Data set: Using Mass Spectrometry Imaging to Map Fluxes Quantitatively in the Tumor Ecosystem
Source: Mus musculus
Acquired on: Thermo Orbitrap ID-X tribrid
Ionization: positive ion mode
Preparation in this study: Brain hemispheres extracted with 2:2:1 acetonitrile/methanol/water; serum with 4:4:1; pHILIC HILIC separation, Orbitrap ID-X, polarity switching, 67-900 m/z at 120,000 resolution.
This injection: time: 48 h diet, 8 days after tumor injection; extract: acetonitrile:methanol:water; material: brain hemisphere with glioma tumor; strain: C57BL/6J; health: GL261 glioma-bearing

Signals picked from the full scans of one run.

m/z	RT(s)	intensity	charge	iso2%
229.155	204	2.8e4	1	-
132.102	204	7.6e3	-	-
118.123	204	7.0e3	-	-
284.331	204	5.3e3	-	-
151.061	204	5.2e3	-	-
104.107	204	4.8e3	-	-
208.072	204	3.4e3	-	-
137.006	204	3.0e3	-	-
298.096	204	2.9e3	-	-
172.060	206	1.8e4	-	-
203.085	206	1.4e4	-	-
116.143	206	1.2e4	-	-
141.066	206	8.2e3	-	-
74.096	206	7.7e3	-	-
80.045	206	6.5e3	-	-
131.118	206	5.8e3	-	-
488.358	206	5.5e3	-	-
338.341	206	4.9e3	-	-
137.060	206	4.5e3	-	-
807.572	206	3.6e3	-	-
126.091	206	3.3e3	-	-
124.075	206	3.0e3	-	-
202.144	206	2.9e3	-	-
208.064	206	2.6e3	-	-
211.069	208	4.2e4	-	-
120.079	208	2.3e4	-	-
84.044	208	1.1e4	-	-
804.256	208	6.2e3	-	-
132.138	208	4.7e3	-	-
129.065	208	4.4e3	-	-
151.096	208	3.9e3	-	-
77.013	208	2.7e3	-	-
415.211	208	2.6e3	-	-
100.112	208	2.3e3	-	-
130.050	210	5.3e4	-	-
190.107	210	2.3e4	-	-
676.209	210	1.7e4	1	-
91.054	210	1.5e4	-	-
123.100	210	7.6e3	-	-
131.048	210	7.0e3	-	-
116.070	210	6.6e3	-	-
123.964	210	6.1e3	-	-
107.060	210	5.2e3	-	-
200.128	210	4.9e3	-	-
103.053	212	5.2e4	1	-
81.044	212	4.6e4	-	-
166.082	212	3.4e4	-	-
104.069	212	1.6e4	-	-
141.066	212	7.7e3	-	-
111.055	212	7.4e3	-	-
171.076	212	6.2e3	-	-
172.116	212	5.9e3	-	-
143.081	212	3.1e3	-	-
212.092	214	4.6e4	-	-
302.125	214	4.1e4	1	-
118.064	214	3.6e4	-	-
149.060	214	2.3e4	-	-
114.091	214	1.7e4	-	-
138.091	214	1.6e4	-	-
144.100	214	1.3e4	-	-
93.045	214	1.1e4	-	-
116.037	214	6.4e3	-	-
246.133	214	5.8e3	-	-
152.070	214	5.3e3	-	-
365.207	214	5.1e3	-	-
105.070	214	5.1e3	-	-
304.300	215	5.7e4	1	-
131.049	215	3.7e4	-	-
80.049	215	3.6e4	1	14
157.061	215	2.0e4	-	-
239.175	215	1.2e4	-	-
298.115	215	1.2e4	-	-
107.049	215	9.1e3	-	-
119.073	215	8.5e3	-	-
158.154	215	7.8e3	-	-
86.060	215	6.6e3	-	-
115.087	215	6.1e3	-	-
75.010	215	5.8e3	-	-
428.381	215	5.2e3	-	-
99.055	215	5.0e3	-	-
164.057	215	4.4e3	-	-
145.985	215	4.2e3	-	-
615.185	215	4.0e3	-	-
703.954	215	3.4e3	-	-
417.198	215	3.3e3	-	-
163.075	215	3.3e3	-	-
136.076	215	3.1e3	-	-
257.149	215	3.0e3	-	-
403.232	215	2.9e3	-	-
442.207	215	2.8e3	-	-
159.113	215	2.2e3	-	-
404.218	217	7.1e3	-	-
227.139	217	5.6e3	-	-
77.026	217	3.4e3	-	-
112.087	217	3.2e3	-	-
244.190	217	3.1e3	-	-
97.065	217	3.0e3	-	-
128.082	217	2.9e3	-	-
552.635	217	2.9e3	-	-
400.244	217	2.4e3	-	-
168.077	217	2.2e3	-	-
104.071	219	5.6e4	-	-
102.046	219	3.7e4	-	-
149.060	219	3.4e4	1	-
76.075	219	1.7e4	1	-
93.070	219	1.7e4	-	-
119.073	219	1.5e4	-	-
244.064	219	1.2e4	-	-
365.316	219	1.2e4	-	-
90.091	219	9.9e3	-	-
95.049	219	9.7e3	-	-
310.176	219	8.4e3	-	-
89.060	219	7.9e3	-	-
121.078	219	7.6e3	-	-
331.165	219	7.4e3	-	-
599.980	219	7.2e3	-	-
167.083	219	7.0e3	-	-
77.039	219	6.4e3	-	-
210.050	219	6.1e3	-	-
592.457	219	5.8e3	-	-
130.086	219	5.7e3	-	-
677.957	219	5.4e3	-	-
102.045	219	4.6e3	-	-
301.139	219	4.5e3	-	-
109.076	219	4.2e3	-	-
205.082	219	4.2e3	-	-
194.082	219	4.1e3	-	-
235.913	219	3.8e3	-	-
189.123	219	3.8e3	-	-
126.066	219	3.7e3	-	-
190.086	219	3.6e3	-	-
147.076	219	3.6e3	-	-
231.097	219	3.4e3	-	-
94.052	219	3.3e3	-	-
72.081	219	3.2e3	-	-
121.065	219	3.0e3	-	-
267.097	219	2.7e3	-	-
79.054	219	2.4e3	-	-
112.049	221	2.3e4	-	-
122.095	221	1.7e4	-	-
203.085	221	1.5e4	-	-
121.966	221	1.2e4	-	-
100.076	221	9.1e3	-	-
522.002	221	7.5e3	-	-
779.260	221	7.1e3	-	-
413.141	221	6.1e3	-	-
144.081	221	5.3e3	-	-
377.174	221	4.2e3	-	-
534.860	221	3.9e3	-	-
110.060	221	3.1e3	-	-
195.088	221	2.9e3	-	-
277.184	221	2.5e3	-	-
157.061	223	5.0e4	-	-
113.071	223	3.8e3	-	-
105.045	225	4.9e4	-	-
104.037	225	3.7e4	-	-
136.062	225	3.3e4	-	-
138.091	225	1.9e4	-	-
111.055	225	1.7e4	-	-
106.053	225	1.3e4	-	-
83.060	225	1.2e4	-	-
89.060	225	8.1e3	-	-
123.100	225	7.3e3	-	-
90.055	225	4.8e3	-	-
201.087	225	4.6e3	-	-
203.139	225	3.9e3	-	-
214.099	225	3.7e3	-	-
227.175	225	2.4e3	-	-
183.101	225	2.3e3	-	-
212.092	227	5.7e4	-	-
146.980	227	3.8e4	-	-
123.055	227	3.1e4	-	-
190.107	227	2.9e4	-	-
228.098	227	1.4e4	-	-
262.159	227	1.3e4	-	-
123.080	227	8.4e3	-	-
469.938	227	8.0e3	-	-
86.060	227	7.1e3	-	-
121.039	227	6.4e3	-	-
455.188	227	5.1e3	-	-
95.024	227	4.8e3	-	-
522.597	227	4.0e3	-	-
115.070	227	3.5e3	-	-
733.556	227	2.4e3	-	-
81.044	229	3.2e4	-	-
132.102	229	3.0e4	-	-
255.108	229	9.2e3	-	-
99.055	229	4.8e3	-	-
470.937	229	4.4e3	-	-
547.914	229	3.7e3	-	-
84.044	229	2.9e3	-	-
184.064	229	2.6e3	-	-
157.061	231	6.0e4	-	-
116.071	231	1.2e4	-	-
123.964	231	7.1e3	-	-
188.070	231	6.1e3	-	-
84.081	231	3.1e3	-	-
139.050	233	4.6e4	-	-
127.071	233	9.9e3	-	-
155.010	233	8.8e3	-	-
98.984	233	8.1e3	-	-
194.048	233	7.5e3	-	-
105.040	233	3.6e3	-	-
262.160	234	2.4e4	-	-
213.123	234	1.1e4	-	-
173.477	236	5.4e4	-	-
234.077	236	2.5e4	-	-
158.154	236	8.7e3	-	-
118.082	238	5.4e4	-	-
118.093	238	3.3e4	-	-
116.143	238	2.6e4	-	-
132.056	238	2.1e4	-	-
118.118	238	1.2e4	-	-
100.076	238	1.1e4	-	-
119.083	240	4.5e4	-	-
130.159	240	3.1e4	-	-
118.076	240	1.9e4	-	-
118.054	240	9.2e3	-	-
747.271	242	5.7e4	-	-
138.042	242	5.1e4	-	-
140.068	242	4.9e4	-	-
213.098	242	4.7e4	-	-
176.139	242	3.9e4	-	-
202.180	242	3.4e4	-	-
321.201	242	3.0e4	-	-
203.085	242	2.9e4	-	-
114.091	242	2.3e4	-	-
93.045	242	2.1e4	-	-
119.083	246	4.4e4	-	-
138.029	246	1.0e4	-	-
145.133	246	9.5e3	-	-
269.082	247	5.7e4	-	-
204.110	247	2.5e4	-	-
110.035	249	5.5e4	-	-
102.128	249	5.3e4	-	-
194.084	249	4.5e4	-	-
104.037	249	3.7e4	-	-
186.112	249	3.2e4	-	-
270.085	249	2.4e4	-	-
121.086	249	1.9e4	-	-
885.261	249	1.8e4	-	-
116.070	249	1.5e4	-	-
202.118	249	1.4e4	-	-
84.044	249	1.4e4	-	-
427.378	249	1.4e4	-	-
372.151	249	1.3e4	-	-
89.060	249	1.1e4	-	-
80.045	249	9.3e3	-	-
130.050	251	4.7e4	-	-
307.044	251	3.5e4	-	-
480.176	251	2.7e4	-	-
130.086	251	2.6e4	-	-
114.066	253	5.0e4	-	-
136.062	253	3.3e4	-	-
373.061	253	1.4e4	-	-
86.060	253	7.7e3	-	-
83.060	253	7.7e3	-	-
158.154	253	6.2e3	-	-
123.055	255	3.2e4	-	-
177.043	255	2.3e4	-	-
152.056	255	2.2e4	-	-
175.071	255	2.0e4	-	-
84.044	255	2.0e4	-	-
88.112	255	1.7e4	-	-
190.107	256	3.8e4	-	-
80.049	256	3.2e4	-	-
121.086	256	1.2e4	-	-
209.092	256	9.9e3	-	-
448.050	256	7.6e3	-	-
116.037	256	6.1e3	-	-
221.092	256	4.9e3	-	-
103.131	256	4.8e3	-	-
100.112	256	3.3e3	-	-
104.107	256	3.2e3	-	-
713.067	258	5.9e4	-	-
715.064	258	5.1e4	-	-
711.070	258	5.1e4	-	-
340.047	258	4.6e4	-	-
130.086	258	3.3e4	-	-
717.061	258	3.2e4	-	-
336.053	258	3.1e4	-	-
285.047	258	3.0e4	-	-
669.180	258	2.6e4	1	30
709.073	258	2.6e4	-	-
287.044	258	2.4e4	-	-
283.050	258	2.4e4	-	-
342.044	258	2.2e4	-	-
261.144	258	2.2e4	-	-
179.048	258	2.2e4	-	-
248.144	258	1.8e4	-	-
176.128	258	1.4e4	-	-
69.070	258	1.2e4	-	-
266.102	258	1.1e4	-	-
95.060	258	1.0e4	-	-
441.144	258	1.0e4	-	-
719.058	258	1.0e4	-	-
748.274	258	1.0e4	-	-
103.075	258	9.7e3	-	-
192.050	258	6.4e3	-	-
652.152	258	6.2e3	-	-
74.096	258	6.0e3	-	-
344.041	258	5.7e3	-	-
129.066	258	5.3e3	-	-
171.149	258	4.8e3	-	-
786.600	258	4.4e3	-	-
444.404	258	4.0e3	-	-
164.091	258	3.8e3	-	-
783.248	260	3.4e4	1	32
133.030	260	2.2e4	-	-
651.146	260	8.5e3	-	-
200.103	260	6.3e3	-	-
152.070	260	5.7e3	-	-
370.234	260	5.3e3	-	-
99.055	260	4.7e3	-	-
146.027	260	4.6e3	-	-
406.182	260	4.6e3	-	-
269.107	260	4.4e3	-	-
80.024	260	4.4e3	-	-
96.044	260	4.3e3	-	-
149.023	260	3.7e3	-	-
210.079	260	3.1e3	-	-
115.075	260	2.3e3	-	-
213.123	262	3.6e4	-	-
295.129	262	1.8e4	-	-
151.060	262	1.7e4	-	-
90.091	262	9.5e3	-	-
401.250	262	9.3e3	-	-
100.051	262	8.9e3	-	-
132.077	262	7.0e3	-	-
249.148	262	6.8e3	-	-
203.139	262	4.5e3	-	-
732.554	262	4.3e3	-	-
231.047	262	2.7e3	-	-
176.128	264	3.8e4	1	-
79.041	264	3.3e4	-	-
104.052	264	2.1e4	-	-
102.054	264	1.2e4	-	-
665.583	264	1.2e4	-	-
93.045	264	9.0e3	-	-
211.980	264	8.4e3	-	-
173.090	264	7.2e3	-	-
135.027	264	6.1e3	-	-
90.021	264	5.9e3	-	-
125.107	264	5.1e3	-	-
126.022	264	4.8e3	-	-
96.044	264	4.6e3	-	-
94.065	264	2.9e3	-	-
403.232	264	2.4e3	-	-
183.043	266	1.5e4	-	-
618.183	266	1.3e4	-	-
614.182	266	1.2e4	1	-
158.154	266	1.1e4	-	-
248.124	266	1.0e4	-	-
227.114	266	9.1e3	-	-
220.082	266	7.9e3	-	-
89.060	266	7.3e3	-	-
123.964	266	7.3e3	-	-
213.054	266	4.1e3	-	-
257.149	266	3.8e3	-	-
776.559	266	3.8e3	-	-
110.060	266	3.1e3	-	-
186.112	266	2.8e3	-	-
124.076	266	2.7e3	-	-
532.384	266	2.4e3	-	-
765.228	268	5.9e4	1	-
102.055	268	4.6e4	-	-
119.016	268	4.2e4	-	-
134.035	268	2.7e4	-	-
135.028	268	2.4e4	-	-
166.086	268	2.3e4	-	-
138.091	268	1.8e4	-	-
151.057	268	1.7e4	-	-
87.026	268	1.3e4	-	-
145.134	268	1.2e4	-	-
151.056	268	8.1e3	-	-
228.036	268	7.7e3	-	-
133.060	268	5.8e3	-	-
270.145	268	5.4e3	-	-
601.334	268	4.6e3	-	-
163.132	268	4.6e3	-	-
691.598	268	4.5e3	-	-
222.097	268	4.5e3	-	-
74.060	268	4.2e3	-	-
97.065	268	3.8e3	-	-
243.134	268	3.6e3	-	-
110.071	268	3.4e3	-	-
70.065	268	3.3e3	-	-
172.097	268	3.2e3	-	-
126.066	268	3.1e3	-	-
200.128	268	2.9e3	-	-
81.053	268	2.6e3	-	-
163.075	268	2.6e3	-	-
214.144	268	2.4e3	-	-
228.123	268	2.3e3	-	-
115.050	270	1.7e4	-	-
114.091	270	1.3e4	-	-
253.082	270	1.2e4	-	-
82.048	270	5.3e3	-	-
186.076	270	4.9e3	-	-
194.022	270	4.5e3	-	-
